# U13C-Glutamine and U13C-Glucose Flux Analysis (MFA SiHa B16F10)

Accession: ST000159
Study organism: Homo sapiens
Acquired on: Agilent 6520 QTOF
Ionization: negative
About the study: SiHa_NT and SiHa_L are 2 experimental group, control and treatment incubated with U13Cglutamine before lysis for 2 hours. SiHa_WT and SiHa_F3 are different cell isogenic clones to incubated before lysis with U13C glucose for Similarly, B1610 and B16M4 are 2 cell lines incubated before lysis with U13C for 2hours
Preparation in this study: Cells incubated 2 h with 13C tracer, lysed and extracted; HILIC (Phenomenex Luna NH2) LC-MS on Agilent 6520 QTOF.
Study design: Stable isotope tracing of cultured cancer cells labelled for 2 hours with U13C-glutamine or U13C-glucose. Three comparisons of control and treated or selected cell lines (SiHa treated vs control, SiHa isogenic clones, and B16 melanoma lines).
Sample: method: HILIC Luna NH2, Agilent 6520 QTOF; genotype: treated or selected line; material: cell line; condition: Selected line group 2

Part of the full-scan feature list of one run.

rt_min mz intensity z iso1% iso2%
4.02 277.141 2.8e3 - - -
4.02 767.562 2.0e3 - - -
4.02 685.463 1.9e3 - - -
4.02 463.226 1.2e3 - - -
4.04 188.987 2.4e3 - - -
4.04 71.015 2.4e3 - - -
4.04 744.505 2.4e3 - - -
4.04 855.520 1.6e3 - - -
4.04 839.567 1.6e3 - - -
4.04 512.299 1.5e3 - - -
4.05 882.527 2.6e3 - - -
4.05 485.328 1.2e3 - - -
4.05 802.558 1.1e3 - - -
4.07 455.295 2.6e3 - - -
4.07 213.185 1.9e3 - - -
4.07 731.526 1.7e3 - - -
4.07 465.164 1.5e3 - - -
4.07 270.215 1.3e3 - - -
4.09 765.542 3.2e3 1 64 61
4.09 258.152 1.3e3 - - -
4.09 415.226 1.1e3 - - -
4.10 881.521 4.0e3 - - -
4.10 707.519 3.5e3 - - -
4.10 60.045 2.1e3 - - -
4.10 483.278 1.8e3 - - -
4.10 735.528 1.4e3 - - -
4.10 278.127 1.2e3 - - -
4.12 91.032 3.2e3 - - -
4.12 186.083 2.7e3 - - -
4.12 867.560 2.4e3 - - -
4.12 299.258 2.3e3 - - -
4.12 444.236 2.2e3 - - -
4.12 907.537 1.3e3 1 65 -
4.14 114.031 3.1e3 - - -
4.14 101.025 2.7e3 - - -
4.14 733.527 2.4e3 - - -
4.14 732.509 2.0e3 - - -
4.14 381.079 2.0e3 - - -
4.14 275.106 1.4e3 - - -
4.14 366.108 1.2e3 - - -
4.14 485.335 1.2e3 - - -
4.14 573.221 1.2e3 - - -
4.15 235.178 1.4e3 - - -
4.15 567.232 1.3e3 - - -
4.15 305.009 1.2e3 - - -
4.17 146.081 3.2e3 - - -
4.17 298.148 3.1e3 - - -
4.17 328.144 1.7e3 - - -
4.17 874.559 1.5e3 - - -
4.17 822.557 1.2e3 - - -
4.17 262.121 1.2e3 - - -
4.19 90.021 3.3e3 - - -
4.19 808.509 1.6e3 1 63 -
4.19 512.204 1.3e3 - - -
4.20 199.170 4.1e3 1 22 -
4.20 117.038 3.3e3 - - -
4.20 629.435 3.1e3 1 33 -
4.20 868.562 1.7e3 - - -
4.20 734.532 1.5e3 - - -
4.20 563.229 1.5e3 - - -
4.20 475.137 1.3e3 - - -
4.20 770.530 1.2e3 - - -
4.22 837.539 3.4e3 - - -
4.22 482.293 3.1e3 - - -
4.22 385.075 1.8e3 - - -
4.22 222.048 1.4e3 - - -
4.22 278.118 1.3e3 - - -
4.22 822.548 1.3e3 - - -
4.22 281.106 1.1e3 - - -
4.24 843.560 3.2e3 1 58 36
4.24 807.506 3.0e3 - - -
4.24 708.519 2.1e3 - - -
4.24 897.576 1.6e3 1 88 -
4.24 441.171 1.6e3 - - -
4.24 424.202 1.6e3 - - -
4.24 811.517 1.4e3 1 70 -
4.24 789.536 1.3e3 - - -
4.24 567.222 1.3e3 - - -
4.25 217.039 2.1e3 - - -
4.25 199.075 1.7e3 - - -
4.25 332.167 1.7e3 - - -
4.25 873.566 1.3e3 - - -
4.25 277.134 1.3e3 - - -
4.25 87.025 1.1e3 - - -
4.27 153.031 3.2e3 - - -
4.27 766.529 2.3e3 - - -
4.27 916.586 1.5e3 1 77 53
4.27 60.018 1.4e3 - - -
4.29 122.045 2.6e3 - - -
4.29 810.514 2.5e3 1 50 -
4.29 166.061 2.3e3 - - -
4.29 288.052 1.9e3 - - -
4.29 896.586 1.7e3 - - -
4.29 850.560 1.2e3 - - -
4.30 298.148 3.3e3 - - -
4.30 168.066 2.4e3 - - -
4.30 357.154 1.5e3 - - -
4.30 366.119 1.4e3 - - -
4.30 183.068 1.3e3 - - -
4.30 343.159 1.2e3 - - -
4.32 894.576 1.7e3 - - -
4.32 416.206 1.6e3 - - -
4.32 245.136 1.5e3 - - -
4.32 290.044 1.5e3 - - -
4.32 472.208 1.1e3 - - -
4.34 824.556 1.2e3 - - -
4.34 123.149 1.1e3 - - -
4.35 293.178 2.2e3 - - -
4.35 368.067 1.6e3 - - -
4.37 271.226 2.4e3 - - -
4.37 847.547 1.5e3 - - -
4.39 915.580 1.9e3 - - -
4.39 230.121 1.6e3 - - -
4.39 229.089 1.6e3 - - -
4.39 873.559 1.3e3 - - -
4.40 120.042 2.4e3 - - -
4.42 249.059 1.8e3 - - -
4.42 270.151 1.7e3 - - -
4.42 332.163 1.5e3 - - -
4.44 320.144 1.1e3 - - -
4.45 458.190 1.5e3 - - -
4.47 380.161 2.4e3 - - -
4.47 240.084 1.5e3 - - -
4.49 472.202 1.3e3 - - -
4.49 286.110 1.1e3 - - -
4.50 894.582 2.0e3 - - -
4.50 600.233 1.8e3 - - -
4.50 466.176 1.3e3 - - -
4.50 691.973 1.2e3 - - -
4.52 335.139 1.3e3 - - -
4.54 365.119 3.2e3 - - -
4.55 290.041 1.9e3 - - -
4.55 272.104 1.6e3 - - -
4.55 352.146 1.3e3 - - -
4.55 138.020 1.2e3 - - -
4.60 328.145 3.8e3 1 22 -
4.60 466.176 1.8e3 - - -
4.62 212.081 2.1e3 - - -
4.62 256.135 1.8e3 - - -
4.64 871.564 1.8e3 1 58 -
4.64 789.533 1.7e3 - - -
4.65 213.084 3.2e3 - - -
4.65 272.103 2.1e3 - - -
4.65 315.250 1.8e3 - - -
4.65 559.213 1.4e3 - - -
4.65 152.041 1.4e3 - - -
4.67 892.576 3.0e3 - - -
4.67 173.117 1.3e3 - - -
4.67 245.097 1.2e3 - - -
4.69 781.568 3.8e3 1 58 -
4.69 200.081 2.5e3 - - -
4.69 389.127 1.7e3 - - -
4.69 458.189 1.7e3 - - -
4.69 469.228 1.5e3 - - -
4.69 846.567 1.4e3 - - -
4.69 156.064 1.1e3 - - -
4.70 158.126 4.0e3 - - -
4.70 893.578 3.3e3 - - -
4.70 335.135 1.5e3 - - -
4.70 143.034 1.3e3 - - -
4.72 788.525 3.2e3 - - -
4.74 839.547 3.6e3 - - -
4.74 594.509 2.4e3 1 46 -
4.74 284.265 1.2e3 - - -
4.75 198.074 3.6e3 - - -
4.75 146.027 1.5e3 - - -
4.77 298.142 2.3e3 - - -
4.79 599.231 4.0e3 - - -
4.79 229.093 2.4e3 - - -
4.79 389.307 1.8e3 - - -
4.79 534.487 1.7e3 1 50 -
4.79 900.625 1.1e3 - - -
4.79 601.234 1.1e3 - - -
4.80 873.595 1.6e3 - - -
4.80 291.103 1.5e3 - - -
4.80 479.175 1.4e3 - - -
4.80 899.597 1.3e3 - - -
4.82 261.084 3.3e3 - - -
4.82 842.565 2.4e3 - - -
4.82 897.612 2.0e3 - - -
4.82 794.567 1.7e3 - - -
4.82 795.562 1.4e3 1 68 -
4.84 840.562 3.6e3 - - -
4.84 847.606 2.3e3 1 72 -
4.85 319.111 3.2e3 - - -
4.85 896.607 1.9e3 - - -
4.85 845.571 1.7e3 - - -
4.85 783.573 1.4e3 - - -
4.87 793.564 3.4e3 - - -
4.87 248.080 2.6e3 - - -
4.87 780.563 2.5e3 - - -
4.87 850.604 1.6e3 1 71 -
4.87 202.089 1.6e3 - - -
4.87 849.576 1.5e3 - - -
4.87 846.587 1.1e3 - - -
4.89 841.564 2.6e3 - - -
4.89 338.037 2.2e3 - - -
4.89 869.590 1.9e3 - - -
4.89 315.246 1.8e3 - - -
4.89 388.169 1.5e3 - - -
4.90 393.155 1.2e3 - - -
4.92 346.143 3.7e3 1 30 -
4.92 898.621 1.9e3 - - -
4.92 899.609 1.5e3 - - -
4.92 146.071 1.5e3 - - -
4.92 923.642 1.3e3 - - -
4.92 874.608 1.1e3 - - -
4.92 268.118 1.1e3 - - -
4.94 895.591 3.1e3 - - -
4.94 921.632 1.9e3 1 57 -
4.94 924.646 1.6e3 1 58 -
4.94 876.634 1.1e3 - - -
4.97 506.189 2.5e3 1 34 -
4.97 194.048 1.7e3 - - -
4.97 873.608 1.7e3 - - -
4.97 876.625 1.3e3 - - -
4.97 220.051 1.2e3 - - -
4.99 513.154 2.5e3 1 31 -
5.00 517.224 2.3e3 - - -
5.00 290.103 2.3e3 - - -
5.00 341.123 1.8e3 - - -
5.00 242.013 1.5e3 - - -
5.02 466.173 1.2e3 - - -
5.02 368.127 1.1e3 - - -
5.04 816.574 3.7e3 1 57 -
5.04 819.581 3.1e3 - - -
5.04 374.134 2.4e3 - - -
5.04 103.055 2.4e3 - - -
5.04 283.112 1.7e3 - - -
5.04 489.185 1.6e3 - - -
5.04 190.050 1.3e3 - - -
5.04 177.041 1.3e3 - - -
5.04 870.595 1.3e3 - - -
5.07 388.162 3.4e3 - - -
5.07 492.192 3.1e3 - - -
5.07 389.300 2.0e3 - - -
5.07 314.134 1.1e3 - - -
5.09 391.151 2.9e3 1 25 -
5.09 535.216 2.8e3 - - -
5.09 499.291 2.5e3 - - -
5.09 217.032 1.7e3 - - -
5.09 127.088 1.2e3 - - -
5.10 765.526 4.2e3 - - -
5.10 488.178 3.7e3 - - -
5.10 739.510 2.1e3 - - -
5.10 818.569 1.8e3 - - -
5.10 369.126 1.4e3 - - -
5.10 299.077 1.1e3 - - -
5.12 372.123 3.8e3 - - -
5.12 246.075 2.6e3 - - -
5.12 377.149 1.5e3 - - -
5.12 330.112 1.4e3 - - -
5.12 741.519 1.3e3 - - -
5.12 894.596 1.3e3 - - -
5.14 171.102 3.4e3 - - -
5.14 245.127 3.2e3 - - -
5.14 445.295 1.2e3 - - -
5.15 217.029 1.9e3 - - -
5.15 368.140 1.7e3 - - -
5.15 618.232 1.7e3 - - -
5.15 385.154 1.6e3 - - -
5.17 483.210 3.2e3 - - -
5.17 336.122 2.4e3 - - -
5.17 329.194 2.1e3 - - -
5.17 631.224 1.4e3 - - -
5.17 413.169 1.4e3 - - -
5.17 849.569 1.3e3 - - -
5.17 963.652 1.2e3 1 62 -
5.19 342.151 2.7e3 - - -
5.19 767.533 1.9e3 - - -
5.19 820.583 1.7e3 - - -
5.19 536.220 1.4e3 - - -
5.19 290.100 1.4e3 - - -
5.20 255.129 1.9e3 - - -
5.20 299.073 1.9e3 - - -
5.20 489.181 1.5e3 - - -
5.20 545.195 1.4e3 - - -
5.22 821.576 1.5e3 1 55 43
5.22 549.158 1.2e3 - - -
5.22 291.109 1.2e3 - - -
5.22 261.069 1.2e3 - - -
5.22 824.575 1.1e3 - - -
5.24 225.065 3.9e3 - - -
5.24 366.115 3.0e3 - - -
5.24 330.108 2.1e3 - - -
5.24 445.130 1.9e3 - - -
5.24 283.031 1.9e3 - - -
5.24 960.644 1.3e3 - - -
5.24 688.491 1.1e3 - - -
5.25 533.183 2.8e3 - - -
5.25 188.073 1.6e3 - - -
5.25 377.065 1.2e3 - - -
5.27 415.154 2.3e3 - - -
5.27 386.151 1.7e3 - - -
5.27 445.136 1.5e3 - - -
5.27 212.076 1.2e3 - - -
5.27 556.234 1.2e3 - - -
5.27 501.211 1.1e3 - - -
5.29 407.165 3.0e3 - - -
5.29 342.145 2.4e3 - - -
5.29 355.134 1.7e3 - - -
5.29 171.008 1.2e3 - - -
5.29 466.177 1.1e3 - - -
5.30 317.125 3.5e3 - - -
5.30 534.191 1.1e3 - - -
5.32 142.066 2.8e3 - - -
5.32 125.023 2.5e3 - - -
5.32 159.097 1.6e3 - - -
5.32 662.260 1.4e3 - - -
5.34 352.146 2.3e3 - - -
5.34 391.147 2.3e3 - - -
5.34 463.195 2.1e3 - - -
5.35 301.115 2.1e3 - - -
5.35 241.075 1.6e3 - - -
5.35 121.030 1.1e3 - - -
5.37 329.106 4.1e3 - - -
5.37 421.173 3.9e3 1 23 -
5.37 714.507 2.0e3 - - -
5.37 241.038 1.8e3 - - -
5.37 227.201 1.7e3 - - -
5.37 424.183 1.4e3 - - -
5.37 825.592 1.1e3 - - -
5.39 600.237 1.2e3 - - -
5.40 416.150 2.1e3 - - -
5.40 852.578 1.1e3 - - -
5.42 478.146 1.2e3 - - -
5.44 287.102 2.1e3 - - -
5.45 157.083 1.2e3 - - -
5.47 599.316 3.6e3 1 45 -
5.47 408.161 1.6e3 - - -
5.47 845.592 1.5e3 - - -
5.47 301.111 1.4e3 - - -
5.47 255.121 1.3e3 - - -
5.49 824.581 2.1e3 - - -
5.49 597.303 1.4e3 - - -
5.52 360.121 3.0e3 - - -
5.52 842.588 2.3e3 - - -
5.52 230.046 1.6e3 - - -
5.52 166.070 1.2e3 - - -
5.52 152.045 1.1e3 - - -
5.54 387.168 4.2e3 - - -
5.54 350.089 2.7e3 - - -
5.54 564.214 2.6e3 - - -
5.54 198.073 1.5e3 - - -
5.54 311.131 1.2e3 - - -
5.55 188.034 1.5e3 - - -
5.55 292.075 1.2e3 - - -
5.57 408.156 1.6e3 - - -
5.57 286.099 1.3e3 - - -
5.59 315.147 1.6e3 - - -
5.59 332.115 1.3e3 - - -
5.60 174.058 3.9e3 - - -
5.60 182.048 2.5e3 - - -
5.62 289.092 2.1e3 - - -
5.64 283.032 1.6e3 - - -
5.64 173.116 1.4e3 - - -
5.64 662.246 1.3e3 - - -
5.65 141.016 3.2e3 - - -
5.67 245.093 3.0e3 - - -
5.67 294.117 2.4e3 - - -
5.67 390.170 1.8e3 - - -
5.67 619.286 1.6e3 - - -
5.67 407.155 1.6e3 - - -
5.67 129.158 1.2e3 - - -
5.69 850.593 2.2e3 - - -
5.69 807.579 1.6e3 - - -
5.69 135.032 1.5e3 - - -
5.69 118.071 1.3e3 - - -
5.69 291.107 1.2e3 - - -
5.70 310.140 3.8e3 - - -
5.70 131.080 2.1e3 - - -
5.70 354.123 1.4e3 - - -
5.72 407.151 1.6e3 - - -
5.74 117.023 1.4e3 - - -
5.75 261.060 2.2e3 - - -
5.75 851.597 1.4e3 - - -
5.75 374.155 1.3e3 - - -
5.77 217.027 3.5e3 - - -
5.77 241.073 1.7e3 - - -
5.77 116.169 1.4e3 - - -
5.77 828.578 1.3e3 - - -
5.77 466.173 1.3e3 - - -
5.77 188.035 1.2e3 - - -
5.80 375.135 1.9e3 - - -
5.80 829.594 1.2e3 - - -
5.84 436.159 2.8e3 - - -
5.84 352.143 2.2e3 - - -
5.84 388.151 1.1e3 - - -
5.85 386.156 1.7e3 - - -
5.85 805.580 1.4e3 - - -
5.85 146.080 1.4e3 - - -
5.87 168.041 1.2e3 - - -
5.90 373.155 3.0e3 - - -
5.90 826.591 2.7e3 1 59 54
5.90 804.575 2.5e3 - - -
5.92 373.161 3.5e3 1 40 -
5.92 310.134 2.5e3 - - -
5.92 263.031 1.3e3 - - -
5.94 131.081 2.2e3 - - -
5.94 853.609 1.7e3 - - -
